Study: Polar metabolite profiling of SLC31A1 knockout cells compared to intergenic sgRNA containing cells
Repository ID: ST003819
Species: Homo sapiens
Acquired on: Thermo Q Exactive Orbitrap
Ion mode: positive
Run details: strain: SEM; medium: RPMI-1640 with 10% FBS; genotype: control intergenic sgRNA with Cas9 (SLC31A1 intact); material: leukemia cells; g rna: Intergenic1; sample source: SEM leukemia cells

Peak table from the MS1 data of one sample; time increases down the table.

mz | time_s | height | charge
422.035 | 671 | 4.1e5 | -
260.037 | 671 | 3.9e5 | -
171.029 | 671 | 3.8e5 | -
153.018 | 671 | 3.6e5 | -
125.035 | 671 | 3.2e5 | -
430.097 | 671 | 2.8e5 | -
127.039 | 671 | 2.4e5 | -
490.119 | 671 | 2.3e5 | -
345.092 | 671 | 2.2e5 | -
478.119 | 671 | 2.2e5 | -
141.018 | 672 | 1.4e6 | -
279.071 | 672 | 7.6e5 | -
250.056 | 672 | 7.4e5 | -
408.113 | 672 | 6.3e5 | -
384.113 | 672 | 4.6e5 | -
139.039 | 672 | 3.6e5 | -
339.102 | 672 | 2.7e5 | -
247.045 | 672 | 2.5e5 | -
226.056 | 673 | 2.0e6 | -
294.082 | 673 | 2.0e6 | 1
276.071 | 673 | 1.2e6 | -
398.071 | 673 | 8.5e5 | -
300.071 | 673 | 7.1e5 | -
291.082 | 673 | 7.0e5 | -
304.066 | 673 | 6.8e5 | -
442.063 | 673 | 5.1e5 | -
204.050 | 673 | 4.0e5 | -
301.066 | 673 | 3.7e5 | -
342.102 | 673 | 3.5e5 | -
436.108 | 673 | 3.5e5 | -
282.061 | 673 | 3.0e5 | -
231.011 | 674 | 2.2e6 | 1
357.092 | 674 | 8.7e5 | 1
319.063 | 674 | 8.5e5 | -
334.076 | 674 | 8.0e5 | -
372.092 | 674 | 5.2e5 | -
328.087 | 674 | 4.4e5 | -
173.056 | 674 | 3.4e5 | -
432.113 | 674 | 3.1e5 | -
454.119 | 674 | 2.7e5 | -
392.081 | 674 | 2.6e5 | -
268.066 | 674 | 2.5e5 | -
306.082 | 675 | 1.2e6 | 1
348.092 | 675 | 8.0e5 | -
828.589 | 675 | 7.9e5 | -
400.243 | 675 | 2.3e5 | -
291.130 | 677 | 9.3e5 | -
387.103 | 677 | 2.4e5 | -
289.053 | 678 | 7.1e5 | -
292.066 | 678 | 6.1e5 | -
388.087 | 678 | 5.6e5 | -
299.037 | 678 | 4.4e5 | -
424.108 | 678 | 4.2e5 | -
321.092 | 678 | 3.7e5 | -
267.071 | 678 | 2.5e5 | -
150.040 | 678 | 2.3e5 | -
280.066 | 679 | 1.1e6 | -
221.077 | 679 | 5.6e5 | -
370.076 | 679 | 3.0e5 | -
374.071 | 679 | 3.0e5 | -
141.066 | 679 | 2.2e5 | -
621.442 | 680 | 2.2e6 | -
828.756 | 680 | 4.2e5 | -
207.040 | 680 | 2.5e5 | -
621.317 | 681 | 2.0e6 | -
621.568 | 681 | 1.8e6 | -
709.647 | 681 | 1.4e6 | 1
621.693 | 681 | 1.2e6 | -
621.818 | 681 | 7.3e5 | -
447.124 | 681 | 5.3e5 | -
237.051 | 681 | 3.9e5 | -
359.069 | 681 | 3.7e5 | -
448.108 | 681 | 2.7e5 | -
828.922 | 681 | 2.7e5 | -
828.088 | 682 | 1.5e6 | 3
352.087 | 682 | 7.8e5 | -
211.108 | 682 | 7.2e5 | -
240.050 | 682 | 4.3e5 | -
319.113 | 682 | 3.1e5 | -
710.362 | 683 | 2.3e6 | -
199.032 | 683 | 7.7e5 | -
277.066 | 683 | 5.1e5 | -
95.060 | 683 | 4.6e5 | -
88.039 | 683 | 3.7e5 | -
710.792 | 683 | 3.2e5 | -
414.124 | 683 | 2.6e5 | -
174.040 | 683 | 2.5e5 | -
827.921 | 685 | 1.4e6 | 3
710.506 | 685 | 1.2e6 | -
159.040 | 685 | 5.5e5 | -
188.055 | 685 | 5.5e5 | -
255.061 | 685 | 5.2e5 | -
287.087 | 685 | 3.7e5 | -
247.056 | 685 | 3.4e5 | -
993.705 | 685 | 3.4e5 | -
621.944 | 686 | 4.3e5 | -
233.077 | 686 | 3.8e5 | -
175.144 | 686 | 3.7e5 | -
327.080 | 687 | 1.5e6 | -
125.071 | 687 | 1.2e6 | -
331.065 | 687 | 2.8e5 | -
621.192 | 688 | 1.7e6 | -
434.105 | 688 | 8.5e5 | -
249.071 | 688 | 4.8e5 | -
333.042 | 688 | 4.0e5 | -
347.059 | 688 | 2.9e5 | -
343.054 | 688 | 2.3e5 | -
365.069 | 689 | 1.7e6 | 1
307.066 | 689 | 1.4e6 | 1
390.102 | 689 | 7.0e5 | -
283.056 | 689 | 6.2e5 | -
827.754 | 689 | 6.1e5 | -
381.042 | 689 | 4.8e5 | -
993.505 | 689 | 3.6e5 | -
360.113 | 690 | 1.5e6 | 1
621.067 | 690 | 8.1e5 | -
243.050 | 690 | 6.7e5 | -
213.050 | 690 | 5.5e5 | -
325.076 | 690 | 4.1e5 | -
261.061 | 690 | 3.2e5 | -
419.080 | 690 | 2.9e5 | -
277.103 | 692 | 1.5e6 | 1
203.150 | 692 | 1.4e6 | -
267.061 | 692 | 1.2e6 | -
344.097 | 692 | 4.8e5 | -
213.088 | 692 | 4.5e5 | -
484.276 | 692 | 2.5e5 | -
329.048 | 692 | 2.4e5 | -
993.303 | 693 | 2.2e5 | -
192.050 | 694 | 7.4e5 | -
346.076 | 694 | 5.6e5 | -
184.024 | 694 | 2.5e5 | -
993.906 | 694 | 2.3e5 | -
186.040 | 695 | 1.4e6 | -
256.045 | 695 | 4.7e5 | -
344.060 | 695 | 3.6e5 | -
301.055 | 695 | 2.6e5 | -
217.046 | 695 | 2.5e5 | -
290.087 | 696 | 1.4e6 | -
298.076 | 696 | 5.2e5 | -
354.083 | 696 | 4.2e5 | -
442.119 | 696 | 3.2e5 | -
265.055 | 696 | 2.7e5 | -
331.077 | 696 | 2.7e5 | -
617.697 | 696 | 2.5e5 | -
376.087 | 697 | 5.7e5 | -
418.097 | 697 | 4.1e5 | -
358.097 | 697 | 2.7e5 | -
411.124 | 699 | 1.0e6 | 1
302.050 | 699 | 3.2e5 | -
309.092 | 699 | 3.1e5 | -
746.097 | 699 | 2.8e5 | -
393.112 | 699 | 2.3e5 | -
288.071 | 700 | 2.0e6 | 1
286.055 | 700 | 5.5e5 | -
370.097 | 700 | 3.6e5 | -
329.005 | 700 | 3.3e5 | -
156.029 | 700 | 3.1e5 | -
227.066 | 700 | 2.8e5 | -
356.060 | 700 | 2.7e5 | -
472.108 | 700 | 2.2e5 | -
364.087 | 701 | 6.2e5 | -
358.076 | 701 | 4.6e5 | -
285.071 | 701 | 3.8e5 | -
241.045 | 701 | 3.6e5 | -
181.008 | 701 | 2.9e5 | -
209.056 | 701 | 2.8e5 | -
337.087 | 702 | 5.2e5 | -
289.066 | 702 | 4.6e5 | -
359.070 | 702 | 3.3e5 | -
361.087 | 702 | 3.2e5 | -
115.039 | 703 | 4.3e5 | -
319.076 | 704 | 2.7e5 | -
386.071 | 704 | 2.6e5 | -
180.080 | 704 | 2.2e5 | -
229.118 | 705 | 1.4e6 | -
245.027 | 707 | 8.7e5 | -
336.092 | 708 | 1.7e6 | 1
380.081 | 708 | 2.3e5 | -
274.067 | 709 | 3.1e5 | -
434.092 | 709 | 2.8e5 | -
310.076 | 710 | 1.7e6 | 1
243.061 | 710 | 8.7e5 | -
190.071 | 710 | 5.8e5 | -
187.035 | 710 | 3.8e5 | -
247.045 | 710 | 3.4e5 | -
252.071 | 711 | 1.8e6 | 1
313.066 | 711 | 1.5e6 | 1
218.066 | 711 | 8.9e5 | -
340.087 | 711 | 8.4e5 | -
223.045 | 711 | 5.9e5 | -
214.071 | 711 | 5.9e5 | -
382.097 | 711 | 4.5e5 | -
328.066 | 711 | 3.9e5 | -
295.056 | 711 | 3.4e5 | -
99.044 | 711 | 3.2e5 | -
117.055 | 711 | 2.5e5 | -
200.103 | 711 | 2.4e5 | -
663.452 | 711 | 2.3e5 | -
240.071 | 712 | 9.0e5 | -
187.024 | 712 | 3.9e5 | -
240.142 | 712 | 3.8e5 | -
362.071 | 712 | 3.7e5 | -
404.081 | 712 | 3.1e5 | -
303.032 | 712 | 2.8e5 | -
443.051 | 714 | 5.2e5 | -
212.085 | 714 | 4.8e5 | -
193.134 | 714 | 3.3e5 | -
165.051 | 714 | 2.8e5 | -
323.045 | 714 | 2.4e5 | -
164.067 | 715 | 1.2e6 | -
354.102 | 715 | 7.8e5 | -
419.315 | 715 | 5.2e5 | -
181.061 | 715 | 3.3e5 | -
298.055 | 715 | 3.0e5 | -
82.014 | 715 | 2.7e5 | -
123.040 | 716 | 2.2e6 | 1
190.035 | 716 | 1.5e6 | -
195.025 | 716 | 1.3e6 | -
208.045 | 716 | 1.1e6 | -
225.072 | 716 | 8.9e5 | -
268.066 | 716 | 4.6e5 | -
314.050 | 716 | 4.0e5 | -
236.051 | 716 | 3.9e5 | -
318.045 | 716 | 2.8e5 | -
221.029 | 716 | 2.7e5 | -
307.077 | 717 | 8.1e5 | -
158.045 | 717 | 7.0e5 | -
238.055 | 717 | 4.6e5 | -
422.092 | 717 | 2.4e5 | -
303.071 | 717 | 2.3e5 | -
173.044 | 717 | 2.2e5 | -
276.195 | 718 | 1.6e6 | -
619.165 | 718 | 9.8e5 | 1
310.087 | 718 | 7.8e5 | 2
241.154 | 719 | 3.5e5 | -
213.094 | 719 | 3.2e5 | -
375.055 | 719 | 2.8e5 | -
312.128 | 720 | 3.4e5 | -
383.217 | 720 | 2.8e5 | -
147.029 | 722 | 9.7e5 | -
212.087 | 722 | 5.2e5 | -
375.102 | 722 | 4.6e5 | -
547.972 | 722 | 3.4e5 | -
189.039 | 722 | 2.5e5 | -
85.028 | 722 | 2.3e5 | -
175.024 | 723 | 2.4e6 | 1
216.050 | 723 | 1.9e6 | 1
502.002 | 723 | 1.3e6 | 1
161.044 | 723 | 4.3e5 | -
207.050 | 723 | 4.2e5 | -
129.018 | 723 | 4.0e5 | -
241.118 | 723 | 3.8e5 | -
330.082 | 724 | 1.1e6 | 1
198.040 | 724 | 6.0e5 | -
506.942 | 724 | 4.0e5 | -
277.199 | 724 | 3.0e5 | -
89.023 | 724 | 3.0e5 | -
290.050 | 725 | 9.2e5 | 1
350.071 | 725 | 3.7e5 | -
230.990 | 726 | 5.2e5 | -
229.032 | 726 | 2.8e5 | -
394.097 | 727 | 5.2e5 | -
263.087 | 727 | 4.0e5 | -
313.175 | 727 | 3.0e5 | -
245.077 | 727 | 2.6e5 | -
197.092 | 729 | 1.0e6 | -
261.072 | 729 | 4.0e5 | -
444.031 | 729 | 3.8e5 | -
320.061 | 729 | 3.4e5 | -
322.076 | 731 | 1.4e6 | 1
321.092 | 731 | 2.8e5 | -
201.039 | 731 | 2.4e5 | -
294.082 | 732 | 1.8e6 | 1
324.092 | 732 | 1.6e6 | 1
243.011 | 732 | 2.4e5 | -
171.029 | 734 | 4.9e5 | -
271.045 | 734 | 3.6e5 | -
160.076 | 737 | 4.8e5 | -
223.045 | 737 | 2.4e5 | -
269.061 | 739 | 2.8e5 | -
505.958 | 739 | 2.5e5 | -
240.071 | 740 | 1.9e6 | 1
205.034 | 740 | 1.4e6 | 1
189.160 | 740 | 1.2e6 | 1
206.066 | 740 | 5.1e5 | -
241.045 | 740 | 2.7e5 | -
483.991 | 741 | 1.7e6 | 1
261.001 | 741 | 4.0e5 | -
331.077 | 747 | 4.5e5 | -
368.082 | 747 | 3.1e5 | -
369.249 | 748 | 2.6e5 | -
301.066 | 750 | 6.9e5 | 1
273.021 | 751 | 2.5e5 | -
332.061 | 753 | 3.5e5 | -
247.045 | 754 | 4.6e5 | -
244.045 | 756 | 5.2e5 | -
263.087 | 756 | 4.8e5 | -
375.102 | 756 | 2.9e5 | -
259.129 | 758 | 1.3e6 | 1
306.093 | 758 | 9.7e5 | 1
343.027 | 758 | 6.3e5 | 1
328.075 | 758 | 4.8e5 | -
338.071 | 758 | 4.6e5 | -
377.069 | 758 | 3.2e5 | -
229.118 | 759 | 2.2e6 | 1
208.045 | 759 | 8.4e5 | -
116.071 | 761 | 5.1e5 | -
133.097 | 761 | 4.4e5 | -
376.048 | 767 | 2.6e5 | -
331.027 | 768 | 3.9e5 | -
424.101 | 768 | 2.8e5 | -
309.045 | 769 | 4.6e5 | -
341.047 | 770 | 4.9e5 | -
345.042 | 770 | 2.3e5 | -
292.066 | 772 | 5.3e5 | -
227.103 | 774 | 1.5e6 | -
161.128 | 775 | 9.6e5 | 1
144.102 | 775 | 5.4e5 | -
373.037 | 775 | 4.6e5 | 1
368.082 | 779 | 4.6e5 | -
361.037 | 780 | 3.3e5 | -
988.643 | 780 | 3.0e5 | -
523.998 | 781 | 1.8e6 | 1
339.055 | 782 | 3.9e5 | -
988.702 | 782 | 2.8e5 | -
586.993 | 782 | 2.3e5 | -
545.966 | 783 | 2.4e5 | -
284.060 | 784 | 2.2e5 | -
213.000 | 786 | 5.4e5 | -
256.045 | 786 | 3.3e5 | -
322.076 | 787 | 5.6e5 | 1
257.113 | 787 | 5.2e5 | 1
278.087 | 788 | 9.1e5 | 1
216.106 | 788 | 3.3e5 | -
289.139 | 789 | 1.2e6 | 1
333.043 | 790 | 2.9e5 | -
219.097 | 792 | 5.7e5 | -
250.038 | 795 | 4.1e5 | -
340.066 | 799 | 2.6e5 | -
287.123 | 800 | 2.2e5 | -
172.133 | 802 | 1.2e6 | -
186.095 | 805 | 2.5e5 | -
279.034 | 806 | 4.0e5 | -
301.016 | 808 | 5.8e5 | -
714.641 | 809 | 2.3e5 | -
216.632 | 810 | 3.0e5 | -
212.019 | 814 | 2.5e5 | -
246.181 | 815 | 1.9e6 | 1
331.027 | 815 | 4.1e5 | -
373.160 | 815 | 3.0e5 | -
138.076 | 820 | 2.3e5 | -
203.103 | 822 | 2.9e5 | -
161.096 | 822 | 2.2e5 | -
176.092 | 823 | 1.1e6 | 1
130.086 | 824 | 1.2e6 | 1
228.196 | 824 | 4.9e5 | -
247.166 | 824 | 4.0e5 | -
147.113 | 827 | 1.4e6 | 1
90.094 | 827 | 3.0e5 | -
250.051 | 828 | 5.1e5 | -
154.124 | 828 | 2.4e5 | -
304.066 | 829 | 2.3e6 | 1
555.146 | 829 | 1.6e6 | 1
276.071 | 829 | 1.0e6 | 1
492.182 | 829 | 6.5e5 | 1
212.056 | 829 | 6.2e5 | 1
366.040 | 829 | 2.4e5 | -
665.127 | 830 | 1.9e6 | 1
425.139 | 830 | 9.3e5 | 1
194.045 | 830 | 7.1e5 | 1
286.055 | 830 | 7.1e5 | 1
275.123 | 830 | 5.7e5 | -
258.060 | 830 | 5.4e5 | 1
441.134 | 830 | 4.3e5 | 1
240.050 | 830 | 2.5e5 | -
189.087 | 832 | 8.0e5 | 1
367.134 | 832 | 2.7e5 | -
168.138 | 832 | 2.5e5 | -
279.159 | 834 | 2.3e5 | -
246.116 | 841 | 5.0e5 | -
243.097 | 843 | 3.7e5 | -
317.061 | 848 | 3.4e5 | 1
70.065 | 848 | 2.3e5 | -
183.076 | 850 | 3.4e5 | -
175.109 | 852 | 5.0e5 | -
305.134 | 853 | 5.0e5 | -
175.127 | 856 | 9.4e5 | -
175.110 | 856 | 9.0e5 | -
138.105 | 857 | 6.0e5 | -
386.206 | 857 | 5.8e5 | 1
70.065 | 857 | 5.4e5 | -
184.130 | 859 | 8.0e5 | -
75.075 | 859 | 2.3e5 | -
176.116 | 860 | 2.2e6 | 1
130.097 | 860 | 1.9e6 | 1
167.104 | 860 | 6.6e5 | -
136.062 | 860 | 4.2e5 | -
185.134 | 860 | 3.7e5 | -
197.101 | 860 | 3.5e5 | -
